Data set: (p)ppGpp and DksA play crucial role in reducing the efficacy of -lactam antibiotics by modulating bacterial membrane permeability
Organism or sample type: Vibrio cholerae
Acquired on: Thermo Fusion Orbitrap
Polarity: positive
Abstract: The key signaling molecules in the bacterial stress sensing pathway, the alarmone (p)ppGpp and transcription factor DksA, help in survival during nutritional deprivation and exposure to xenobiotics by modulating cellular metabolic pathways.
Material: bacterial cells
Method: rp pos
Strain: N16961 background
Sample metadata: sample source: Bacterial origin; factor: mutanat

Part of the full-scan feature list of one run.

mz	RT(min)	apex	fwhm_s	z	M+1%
391.754	11.16	6.3e3	14	-	-
518.375	11.19	3.9e4	14	-	-
680.486	11.19	3.0e4	9	-	-
593.514	11.19	8.0e3	18	-	-
986.156	11.19	6.8e3	11	2	148
772.517	11.19	6.2e3	11	-	-
313.177	11.22	3.1e4	9	-	-
522.356	11.22	2.3e4	7	-	-
339.289	11.22	1.9e4	27	-	-
384.746	11.22	9.5e3	12	-	-
508.545	11.22	8.2e3	43	-	-
136.954	11.22	6.4e3	11	-	-
371.709	11.25	1.2e4	11	-	-
560.471	11.25	1.1e4	34	-	-
312.326	11.28	2.9e4	9	-	-
708.473	11.28	2.7e4	37	-	-
283.203	11.28	1.3e4	7	-	-
553.369	11.28	1.2e4	55	-	-
716.458	11.28	1.2e4	12	2	86
582.509	11.28	8.7e3	25	-	-
508.582	11.28	7.8e3	20	-	-
746.568	11.31	3.0e4	43	-	-
584.437	11.31	2.9e4	7	-	-
734.533	11.31	2.1e4	21	1	41
480.550	11.31	2.1e4	30	-	-
690.291	11.31	1.9e4	14	-	-
588.501	11.31	1.6e4	25	-	-
790.587	11.31	1.1e4	9	-	-
700.986	11.31	9.0e3	28	-	-
795.545	11.31	8.8e3	7	-	-
293.175	11.31	6.5e3	14	-	-
695.354	11.34	3.5e4	25	-	-
707.491	11.34	3.4e4	12	-	-
457.313	11.34	3.4e4	7	-	-
501.340	11.34	3.0e4	9	-	-
355.282	11.34	3.0e4	9	-	-
393.240	11.34	2.9e4	7	-	-
452.358	11.34	2.8e4	7	-	-
496.385	11.34	2.8e4	9	-	-
540.411	11.34	2.5e4	9	-	-
641.482	11.34	2.4e4	11	1	38
751.518	11.34	2.0e4	12	-	-
545.366	11.34	1.9e4	7	-	-
696.368	11.34	1.5e4	21	-	-
350.327	11.34	1.2e4	7	-	-
685.509	11.34	1.1e4	11	-	-
413.287	11.37	3.3e4	7	-	-
179.070	11.37	3.0e4	14	-	-
408.332	11.37	2.7e4	9	-	-
449.266	11.37	2.3e4	7	-	-
363.196	11.37	2.3e4	16	-	-
677.497	11.37	2.2e4	27	-	-
357.740	11.37	1.7e4	30	2	58
746.498	11.37	1.6e4	14	1	33
678.472	11.37	1.4e4	9	-	-
259.066	11.37	1.1e4	112	-	-
597.521	11.37	7.9e3	7	-	-
685.711	11.40	3.6e4	21	-	-
717.967	11.40	3.3e4	20	-	-
690.280	11.40	2.8e4	14	1	39
686.704	11.40	1.4e4	21	-	-
472.835	11.40	1.4e4	37	-	-
385.179	11.40	1.1e4	14	-	-
758.480	11.40	8.3e3	20	-	-
593.598	11.40	6.6e3	18	-	-
378.335	11.43	3.9e4	7	-	-
356.316	11.43	2.2e4	9	-	-
700.483	11.43	1.1e4	14	-	-
790.431	11.43	1.1e4	23	-	-
689.396	11.43	1.0e4	14	-	-
172.751	11.43	1.0e4	14	-	-
351.251	11.43	9.8e3	7	-	-
690.698	11.43	9.1e3	16	-	-
691.737	11.43	8.8e3	20	-	-
366.235	11.43	8.2e3	21	-	-
404.240	11.43	6.5e3	9	-	-
135.117	11.43	5.6e3	16	-	-
285.221	11.45	1.2e4	21	-	-
483.957	11.45	1.1e4	50	-	-
625.552	11.48	2.4e4	16	1	45
537.878	11.48	1.5e4	7	2	50
728.464	11.48	1.4e4	45	1	65
623.403	11.48	1.3e4	7	-	-
718.967	11.48	1.3e4	20	-	-
481.554	11.48	1.0e4	18	-	-
763.594	11.48	8.6e3	16	-	-
464.846	11.48	6.9e3	14	-	-
368.425	11.51	3.0e4	18	1	32
708.974	11.51	2.2e4	37	-	-
690.735	11.51	2.1e4	27	-	-
168.980	11.51	1.9e4	82	-	-
675.422	11.51	1.7e4	12	-	-
702.993	11.51	1.4e4	21	-	-
403.738	11.51	1.4e4	29	-	-
366.727	11.51	1.3e4	30	-	-
759.486	11.51	5.4e3	12	-	-
695.464	11.54	2.8e4	18	2	91
357.745	11.54	1.7e4	25	-	-
312.326	11.54	8.5e3	14	-	-
342.726	11.57	1.9e4	14	2	39
774.458	11.57	1.9e4	45	1	40
344.262	11.57	1.2e4	20	-	-
730.975	11.57	1.1e4	14	-	-
747.574	11.57	1.1e4	48	-	-
716.989	11.57	7.1e3	12	-	-
475.282	11.60	1.2e4	9	-	-
473.337	11.60	6.6e3	18	-	-
309.151	11.63	3.8e4	5	-	-
309.228	11.63	3.8e4	5	-	-
325.205	11.63	3.5e4	9	-	-
275.237	11.63	2.1e4	32	-	-
120.981	11.63	1.9e4	16	-	-
732.555	11.63	1.6e4	32	1	44
704.487	11.63	1.3e4	23	-	-
565.567	11.63	1.1e4	21	-	-
447.347	11.63	1.1e4	21	-	-
612.557	11.63	8.6e3	21	-	-
570.518	11.63	8.0e3	20	-	-
407.333	11.63	7.1e3	11	-	-
615.496	11.66	1.9e4	23	1	43
715.001	11.66	1.8e4	21	2	77
774.527	11.66	1.8e4	25	1	48
665.533	11.66	1.6e4	23	-	-
723.970	11.66	1.2e4	46	2	75
685.436	11.66	1.0e4	9	-	-
760.548	11.66	9.5e3	14	-	-
617.513	11.66	9.5e3	16	-	-
331.284	11.69	3.5e4	9	-	-
348.311	11.69	2.9e4	7	-	-
771.516	11.69	2.4e4	25	1	48
382.332	11.69	1.7e4	11	-	-
764.544	11.72	3.7e4	21	1	41
429.240	11.72	2.2e4	9	-	-
552.353	11.72	2.1e4	9	-	-
287.237	11.72	1.9e4	12	-	-
475.237	11.72	1.7e4	9	-	-
464.373	11.72	1.5e4	7	-	-
130.965	11.72	9.3e3	14	-	-
751.998	11.72	9.2e3	14	-	-
370.758	11.72	7.6e3	18	-	-
154.965	11.72	6.8e3	62	-	-
712.512	11.75	2.9e4	20	-	-
569.514	11.75	2.1e4	23	-	-
672.526	11.75	1.8e4	7	-	-
416.745	11.75	1.6e4	20	-	-
663.455	11.75	1.6e4	16	1	58
710.498	11.75	1.4e4	18	-	-
379.735	11.75	1.3e4	23	-	-
730.474	11.75	1.2e4	20	1	58
399.347	11.75	1.2e4	23	-	-
103.007	11.75	1.0e4	14	-	-
370.748	11.75	1.0e4	20	-	-
421.329	11.75	9.6e3	11	-	-
660.577	11.75	9.1e3	16	-	-
341.266	11.75	8.9e3	57	-	-
379.282	11.75	8.4e3	20	-	-
589.519	11.75	7.4e3	27	-	-
628.499	11.78	3.4e4	9	-	-
715.452	11.78	3.2e4	25	-	-
589.429	11.78	3.0e4	11	-	-
693.470	11.78	2.7e4	27	1	42
633.455	11.78	2.5e4	9	-	-
727.507	11.78	2.3e4	14	2	71
567.447	11.78	1.6e4	11	-	-
677.481	11.78	1.6e4	9	-	-
734.470	11.78	1.3e4	36	-	-
75.044	11.78	1.2e4	144	-	-
653.466	11.78	9.4e3	16	-	-
775.548	11.78	8.7e3	21	-	-
611.473	11.78	8.3e3	7	-	-
797.530	11.78	7.6e3	12	-	-
413.324	11.81	3.7e4	11	-	-
545.403	11.81	3.7e4	11	1	32
452.395	11.81	3.7e4	11	-	-
385.725	11.81	3.4e4	16	2	46
754.479	11.81	2.8e4	18	1	55
479.394	11.81	2.8e4	11	-	-
485.843	11.81	2.7e4	20	2	52
785.463	11.81	2.4e4	18	1	52
408.369	11.81	2.4e4	11	-	-
523.421	11.81	2.2e4	11	-	-
607.470	11.81	2.2e4	18	1	48
678.507	11.81	1.8e4	20	1	43
391.342	11.81	1.8e4	11	-	-
731.417	11.81	1.5e4	20	-	-
130.965	11.81	1.4e4	7	-	-
673.481	11.81	1.3e4	23	-	-
729.997	11.81	9.6e3	14	2	100
429.198	11.81	9.0e3	12	-	-
335.165	11.81	8.9e3	18	-	-
846.526	11.81	8.5e3	25	-	-
772.959	11.81	8.2e3	7	-	-
645.449	11.81	7.7e3	21	-	-
199.094	11.81	6.8e3	39	-	-
723.509	11.84	2.8e4	21	-	-
369.298	11.84	2.2e4	9	-	-
757.433	11.84	2.2e4	27	1	48
435.368	11.84	2.1e4	9	-	-
419.715	11.84	1.3e4	16	2	52
784.498	11.84	1.1e4	16	-	-
